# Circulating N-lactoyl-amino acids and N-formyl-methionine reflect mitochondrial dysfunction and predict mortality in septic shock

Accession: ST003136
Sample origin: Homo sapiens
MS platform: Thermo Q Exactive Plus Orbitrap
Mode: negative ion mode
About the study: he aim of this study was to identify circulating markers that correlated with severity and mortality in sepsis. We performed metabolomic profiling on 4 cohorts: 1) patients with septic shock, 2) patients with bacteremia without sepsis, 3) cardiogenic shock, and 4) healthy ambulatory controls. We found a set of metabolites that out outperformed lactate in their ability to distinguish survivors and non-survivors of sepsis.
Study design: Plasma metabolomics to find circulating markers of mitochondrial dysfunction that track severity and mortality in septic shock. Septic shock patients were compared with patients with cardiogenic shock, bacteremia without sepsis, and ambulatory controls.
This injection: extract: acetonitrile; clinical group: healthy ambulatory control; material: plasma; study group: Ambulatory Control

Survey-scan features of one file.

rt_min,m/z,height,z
5.06,125.004,3.7e5,-
5.06,462.198,3.1e5,-
5.06,185.066,2.9e5,-
5.06,253.080,2.8e5,-
5.06,376.135,2.6e5,-
5.06,264.072,2.5e5,-
5.06,309.088,1.9e5,-
5.06,320.111,1.7e5,-
5.06,112.040,1.6e5,-
5.06,172.098,1.0e5,-
5.08,370.181,9.5e5,1
5.08,259.013,7.8e5,-
5.08,241.093,7.2e5,-
5.08,275.108,6.6e5,-
5.08,199.098,6.2e5,-
5.08,201.113,3.9e5,-
5.08,302.155,3.8e5,-
5.08,321.080,3.1e5,-
5.08,375.141,3.0e5,-
5.08,305.023,2.6e5,-
5.08,401.076,2.4e5,-
5.08,270.092,2.1e5,-
5.08,179.029,1.8e5,-
5.08,225.054,1.8e5,-
5.08,182.063,1.6e5,-
5.08,127.006,1.2e5,-
5.08,280.086,1.2e5,-
5.08,100.004,9.4e4,-
5.10,312.094,8.3e5,-
5.10,222.047,7.0e5,-
5.10,394.135,6.7e5,-
5.10,272.098,6.0e5,-
5.10,318.113,6.0e5,-
5.10,127.001,4.7e5,-
5.10,259.077,4.4e5,-
5.10,156.027,3.8e5,-
5.10,112.017,3.7e5,-
5.10,432.187,3.2e5,-
5.10,313.114,3.1e5,-
5.10,77.015,2.7e5,-
5.10,407.096,2.5e5,-
5.10,89.053,2.5e5,-
5.10,119.031,2.2e5,-
5.10,175.025,1.9e5,-
5.10,89.015,1.8e5,-
5.10,86.052,1.8e5,-
5.10,277.087,1.2e5,-
5.10,195.051,1.2e5,-
5.10,176.056,9.0e4,-
5.11,117.019,7.6e5,-
5.11,145.062,3.5e5,-
5.11,249.061,3.1e5,-
5.11,133.014,2.3e5,-
5.11,401.697,2.1e5,-
5.11,86.025,1.8e5,-
5.11,215.047,1.5e5,-
5.11,293.176,1.5e5,-
5.11,558.210,1.1e5,-
5.13,222.150,9.2e5,-
5.13,266.140,8.2e5,-
5.13,375.130,7.8e5,-
5.13,348.143,6.0e5,-
5.13,135.036,5.2e5,-
5.13,311.110,4.8e5,-
5.13,113.020,4.1e5,-
5.13,193.072,4.0e5,-
5.13,179.067,3.6e5,-
5.13,162.059,3.5e5,-
5.13,270.062,3.5e5,-
5.13,451.220,3.2e5,-
5.13,185.088,2.4e5,-
5.13,88.041,2.3e5,-
5.13,227.079,2.1e5,-
5.13,119.030,2.0e5,-
5.13,109.041,1.8e5,-
5.13,114.992,1.6e5,-
5.13,95.025,1.6e5,-
5.13,184.993,1.6e5,-
5.13,99.020,1.3e5,-
5.13,214.929,1.1e5,-
5.15,97.030,9.1e5,-
5.15,159.077,5.7e5,-
5.15,278.118,4.1e5,-
5.15,329.109,4.0e5,-
5.15,202.120,3.9e5,-
5.15,94.039,3.7e5,-
5.15,153.092,3.6e5,-
5.15,171.066,3.0e5,-
5.15,201.038,2.7e5,-
5.15,182.057,2.6e5,-
5.15,335.129,2.4e5,-
5.15,91.059,1.8e5,-
5.15,221.062,1.8e5,-
5.15,190.072,1.7e5,-
5.15,205.052,1.7e5,-
5.15,91.004,1.6e5,-
5.15,340.125,1.2e5,-
5.15,157.037,1.1e5,-
5.17,104.035,1.0e6,-
5.17,244.094,9.9e5,-
5.17,99.009,9.4e5,-
5.17,148.052,9.3e5,-
5.17,316.116,7.9e5,-
5.17,269.088,7.8e5,-
5.17,225.062,7.7e5,-
5.17,122.045,7.5e5,-
5.17,378.151,7.4e5,-
5.17,99.045,6.8e5,-
5.17,107.035,6.7e5,-
5.17,112.017,6.6e5,-
5.17,76.040,6.4e5,-
5.17,364.136,6.2e5,-
5.17,102.046,6.1e5,-
5.17,231.082,5.6e5,-
5.17,110.045,3.8e5,-
5.17,559.209,3.6e5,-
5.17,370.156,3.4e5,-
5.17,81.035,3.4e5,-
5.17,120.057,3.2e5,-
5.17,104.062,3.1e5,-
5.17,121.039,2.9e5,-
5.17,169.070,2.7e5,-
5.17,153.059,2.2e5,-
5.17,88.040,2.1e5,-
5.17,84.009,2.0e5,-
5.17,121.033,1.8e5,-
5.17,171.027,1.8e5,-
5.17,107.042,1.7e5,-
5.17,552.191,1.6e5,-
5.17,199.007,1.4e5,-
5.17,387.122,1.3e5,-
5.17,99.028,1.3e5,-
5.19,115.040,9.1e5,-
5.19,439.161,8.8e5,-
5.19,153.017,8.4e5,-
5.19,282.084,8.0e5,-
5.19,144.030,8.0e5,-
5.19,425.141,6.2e5,-
5.19,261.059,5.2e5,-
5.19,217.038,4.5e5,-
5.19,324.072,4.1e5,-
5.19,171.041,3.9e5,-
5.19,77.016,3.9e5,-
5.19,215.092,3.1e5,-
5.19,152.056,3.1e5,-
5.19,237.091,2.4e5,-
5.19,207.051,2.4e5,-
5.19,128.005,2.2e5,-
5.19,271.067,2.2e5,-
5.19,204.051,2.1e5,-
5.19,120.045,2.0e5,-
5.19,307.084,1.6e5,-
5.19,226.083,1.6e5,-
5.19,186.077,1.4e5,-
5.19,341.109,1.3e5,-
5.19,110.025,1.1e5,-
5.21,288.140,6.8e5,-
5.21,253.057,6.5e5,-
5.21,553.189,6.3e5,1
5.21,215.068,5.0e5,-
5.21,135.082,4.4e5,-
5.21,547.168,4.1e5,-
5.21,112.986,3.4e5,-
5.21,215.044,3.4e5,-
5.21,179.137,3.2e5,-
5.21,243.124,3.0e5,-
5.21,267.079,2.7e5,-
5.21,195.088,2.6e5,-
5.21,204.088,2.2e5,-
5.21,96.009,1.7e5,-
5.21,210.071,1.5e5,-
5.21,327.101,1.4e5,-
5.21,381.150,1.4e5,-
5.23,135.026,7.0e5,-
5.23,117.032,4.1e5,-
5.23,265.093,4.0e5,-
5.23,162.041,3.9e5,-
5.23,125.018,3.8e5,-
5.23,303.113,2.5e5,-
5.23,176.056,1.9e5,-
5.25,271.006,4.9e5,-
5.25,132.067,4.2e5,-
5.25,159.041,3.0e5,-
5.25,230.103,2.1e5,-
5.25,275.054,2.0e5,-
5.25,217.108,1.9e5,-
5.25,117.929,1.9e5,-
5.25,234.976,1.7e5,-
5.25,81.046,1.5e5,-
5.25,241.108,1.3e5,-
5.25,195.051,1.1e5,-
5.27,547.041,8.4e5,-
5.27,245.043,8.0e5,-
5.27,182.997,7.0e5,-
5.27,256.991,6.8e5,-
5.27,278.070,5.3e5,-
5.27,158.082,4.1e5,-
5.27,278.981,3.8e5,-
5.27,168.981,2.8e5,-
5.27,211.098,2.6e5,-
5.27,737.052,2.3e5,-
5.27,372.042,2.0e5,-
5.27,285.001,2.0e5,-
5.27,379.069,1.9e5,-
5.27,160.089,1.7e5,-
5.27,112.999,1.4e5,-
5.27,225.088,1.2e5,-
5.27,283.264,1.2e5,-
5.27,87.020,9.9e4,-
5.27,88.988,7.8e4,-
5.29,187.098,9.3e5,-
5.29,124.015,9.0e5,-
5.29,266.946,7.8e5,-
5.29,96.960,6.6e5,-
5.29,200.986,4.8e5,-
5.29,174.041,1.2e5,-
5.29,97.005,1.1e5,-
5.29,156.012,7.8e4,-
5.29,256.236,7.5e4,-
5.29,143.107,7.3e4,-
5.31,209.067,1.0e6,-
5.31,125.900,9.8e4,-
5.33,333.069,8.8e5,-
5.33,359.048,5.7e5,-
5.33,328.103,4.4e5,-
5.33,211.028,3.6e5,-
5.33,239.004,2.6e5,-
5.33,111.009,2.1e5,-
5.33,419.067,1.9e5,-
5.33,114.936,1.5e5,-
5.33,181.001,1.4e5,-
5.33,293.114,1.3e5,-
5.33,146.025,1.1e5,-
5.33,134.895,1.0e5,-
5.33,194.906,9.8e4,-
5.33,74.025,8.7e4,-
5.33,90.010,8.2e4,-
5.33,100.004,7.8e4,-
5.33,98.949,6.8e4,-
5.33,266.070,6.4e4,-
5.33,281.248,4.9e4,-
5.35,315.093,1.0e6,-
5.35,160.062,9.8e5,-
5.35,373.005,9.2e5,-
5.35,322.083,8.4e5,-
5.35,337.095,4.3e5,-
5.35,209.030,2.4e5,-
5.35,253.093,1.3e5,-
5.35,193.035,9.8e4,-
5.35,236.971,4.3e4,-
5.35,134.047,3.9e4,-
5.37,101.061,9.8e5,-
5.37,379.146,7.4e5,-
5.37,372.130,6.4e5,-
5.37,366.109,6.1e5,-
5.37,321.113,5.9e5,-
5.37,155.046,5.5e5,-
5.37,157.062,5.1e5,-
5.39,141.067,6.2e5,-
5.39,146.082,2.5e5,-
5.39,236.861,1.9e5,-
5.39,84.009,1.7e5,-
5.41,269.088,3.2e5,-
5.41,247.023,1.3e5,-
5.41,134.036,5.9e4,-
5.41,118.005,4.7e4,-
5.43,337.054,1.0e6,1
5.43,200.033,8.7e5,-
5.43,343.074,6.5e5,-
5.43,435.031,2.2e5,-
5.43,233.007,1.9e5,-
5.43,217.012,1.7e5,-
5.43,441.051,1.5e5,-
5.43,283.053,1.4e5,-
5.43,267.091,1.0e5,-
5.43,296.882,8.1e4,-
5.43,294.960,7.0e4,-
5.43,125.036,4.4e4,-
5.45,289.033,8.5e5,-
5.45,187.001,4.2e5,-
5.45,190.011,3.3e5,-
5.45,277.033,2.4e5,-
5.45,168.991,2.2e5,-
5.45,240.952,1.6e5,-
5.45,214.049,1.5e5,-
5.45,199.038,1.0e5,-
5.45,395.987,5.5e4,-
5.47,336.971,8.3e5,1
5.47,356.940,5.9e5,-
5.47,97.977,5.4e5,-
5.47,433.906,5.4e5,-
5.47,434.948,5.3e5,-
5.47,238.994,4.6e5,-
5.47,132.946,4.5e5,-
5.47,648.853,3.5e5,1
5.47,492.855,2.8e5,-
5.47,436.906,2.6e5,-
5.47,214.955,2.5e5,-
5.47,143.970,2.1e5,-
5.47,532.925,2.1e5,-
5.47,606.863,2.1e5,-
5.47,201.017,1.9e5,-
5.47,134.944,1.8e5,-
5.47,980.741,1.4e5,-
5.47,630.902,1.4e5,-
5.47,510.884,1.3e5,-
5.47,690.809,1.3e5,-
5.47,435.905,1.2e5,-
5.47,139.000,1.2e5,-
5.47,391.896,1.2e5,-
5.47,356.923,1.1e5,-
5.47,213.961,9.2e4,-
5.47,314.931,9.0e4,-
5.47,328.900,8.3e4,-
5.47,113.001,8.3e4,-
5.47,438.904,8.1e4,-
5.47,742.777,6.8e4,-
5.49,588.834,1.0e6,1
5.49,452.902,9.5e5,1
5.49,744.853,8.4e5,1
5.49,490.857,7.9e5,-
5.49,784.788,6.8e5,1
5.49,550.878,6.2e5,1
5.49,454.919,5.5e5,-
5.49,108.013,4.9e5,-
5.49,604.865,4.8e5,-
5.49,256.947,4.5e5,-
5.49,237.953,4.1e5,-
5.49,354.924,4.0e5,-
5.49,338.929,3.9e5,-
5.49,205.989,3.7e5,-
5.49,552.896,3.5e5,-
5.49,882.765,3.0e5,-
5.49,842.829,2.6e5,-
5.49,160.968,2.4e5,-
5.49,531.883,2.0e5,-
5.49,884.764,2.0e5,-
5.49,144.973,1.9e5,-
5.49,258.964,1.7e5,-
5.49,171.006,1.4e5,-
5.49,230.043,1.3e5,-
5.49,844.828,1.1e5,-
5.49,436.946,9.1e4,-
5.49,592.831,8.2e4,-
5.49,97.965,7.2e4,-
5.49,940.807,6.7e4,-
5.49,492.837,6.4e4,-
5.49,554.874,6.3e4,-
5.50,187.109,3.2e5,-
5.50,211.082,1.2e5,-
5.50,266.932,1.0e5,-
5.50,340.927,1.0e5,-
5.50,326.005,8.5e4,-
5.52,577.925,8.9e5,1
5.52,156.926,8.3e5,-
5.52,339.961,7.2e5,-
5.52,514.995,7.1e5,-
5.52,440.948,6.8e5,-
5.52,678.912,5.6e5,-
5.52,437.938,5.3e5,-
5.52,260.065,3.3e5,-
5.52,538.925,3.2e5,-
5.52,285.992,3.2e5,-
5.52,675.903,3.1e5,-
5.52,680.914,3.0e5,-
5.52,313.021,2.9e5,-
5.52,344.969,2.8e5,-
5.52,718.848,2.4e5,-
5.52,257.055,2.3e5,-
5.52,144.007,2.0e5,-
5.52,516.993,1.9e5,-
5.52,620.871,1.7e5,-
5.52,143.978,1.7e5,-
5.52,582.914,1.6e5,-
5.52,776.890,1.5e5,-
5.52,442.946,1.5e5,-
5.52,816.824,1.5e5,-
5.52,159.973,1.2e5,-
5.52,364.956,8.7e4,-
5.54,172.012,9.5e5,-
5.54,511.985,9.2e5,-
5.54,316.031,8.7e5,-
5.54,157.057,8.4e5,-
5.54,342.971,8.3e5,-
5.54,173.053,7.9e5,-
5.54,271.114,6.2e5,-
5.54,319.041,5.9e5,-
5.54,410.998,5.6e5,-
5.54,169.002,5.4e5,-
5.54,170.043,5.3e5,-
5.54,156.969,4.8e5,-
5.54,268.104,4.1e5,-
5.54,147.017,4.1e5,-
5.54,170.033,4.0e5,-
5.54,92.048,4.0e5,-
5.54,277.134,4.0e5,-
5.54,191.007,4.0e5,-
5.54,609.962,4.0e5,-
5.54,93.055,3.8e5,-
5.54,187.997,3.5e5,-
